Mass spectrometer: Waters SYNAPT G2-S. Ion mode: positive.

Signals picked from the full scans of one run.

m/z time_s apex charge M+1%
633.322 1311 3.2e2 - -
141.981 1311 2.9e2 - -
133.929 1311 2.2e2 - -
226.176 1311 4.5e2 - -
118.064 1311 2.7e2 - -
698.580 1312 2.7e2 - -
550.613 1312 2.7e2 - -
105.069 1312 2.4e2 - -
664.567 1312 2.2e2 - -
551.289 1312 3.5e2 - -
681.579 1312 3.3e2 - -
479.391 1312 3.3e2 - -
208.166 1312 2.5e2 - -
109.100 1312 2.4e2 - -
226.179 1312 4.2e2 - -
424.362 1312 2.8e2 - -
427.302 1312 2.7e2 - -
912.335 1312 2.6e2 - -
488.389 1312 2.5e2 - -
341.280 1312 2.4e2 - -
720.289 1312 2.4e2 - -
788.531 1312 2.2e2 - -
107.085 1312 2.2e2 - -
567.380 1312 4.0e2 - -
693.440 1312 3.8e2 - -
664.518 1312 3.6e2 - -
309.291 1312 3.3e2 - -
512.404 1312 3.0e2 - -
382.220 1312 2.7e2 - -
237.146 1312 2.4e2 - -
723.042 1312 2.7e2 - -
163.146 1313 4.6e2 - -
584.514 1313 4.0e2 - -
573.412 1313 3.0e2 - -
592.117 1313 2.8e2 - -
309.296 1313 2.8e2 - -
187.144 1313 2.4e2 - -
236.167 1313 2.4e2 - -
572.484 1313 2.3e2 1 60
684.571 1313 3.1e2 - -
266.170 1313 2.4e2 - -
430.387 1313 2.2e2 - -
441.362 1313 4.4e2 - -
381.311 1313 4.2e2 1 28
665.579 1313 2.9e2 - -
586.425 1313 2.7e2 - -
663.559 1313 2.2e2 - -
572.402 1313 3.9e2 - -
488.387 1313 3.5e2 - -
421.302 1313 2.8e2 - -
593.334 1313 2.6e2 - -
513.416 1313 2.5e2 - -
613.347 1313 2.4e2 - -
572.409 1313 4.6e2 - -
481.306 1313 3.9e2 - -
442.314 1313 2.9e2 - -
451.296 1313 2.2e2 - -
235.167 1314 3.4e2 - -
512.409 1314 4.4e2 - -
270.101 1314 3.5e2 - -
408.363 1314 3.1e2 - -
722.541 1314 4.5e2 - -
622.463 1314 4.3e2 - -
597.323 1314 4.1e2 - -
535.242 1314 4.0e2 - -
357.285 1314 2.9e2 - -
531.401 1314 2.8e2 - -
624.463 1314 2.5e2 - -
584.466 1314 2.3e2 - -
663.441 1314 2.2e2 1 56
369.293 1315 4.1e2 - -
341.088 1315 3.8e2 - -
387.300 1315 3.6e2 - -
507.358 1315 3.2e2 - -
167.992 1315 2.7e2 - -
429.230 1315 2.3e2 - -
595.315 1315 3.5e2 - -
171.146 1315 2.7e2 - -
479.326 1315 2.5e2 - -
363.303 1315 2.1e2 - -
551.409 1315 2.8e2 - -
436.365 1315 2.6e2 - -
226.176 1315 2.5e2 - -
740.629 1315 2.4e2 - -
628.489 1315 2.2e2 - -
413.318 1315 3.7e2 - -
712.597 1315 2.9e2 - -
567.386 1315 2.4e2 - -
411.306 1315 2.9e2 - -
133.085 1315 2.2e2 - -
610.482 1316 3.6e2 - -
313.269 1316 3.2e2 - -
325.270 1316 2.5e2 - -
453.391 1316 2.5e2 - -
179.063 1316 2.2e2 - -
622.329 1316 3.4e2 - -
613.339 1316 3.4e2 - -
354.332 1316 3.3e2 - -
89.059 1316 3.1e2 - -
548.921 1316 2.8e2 - -
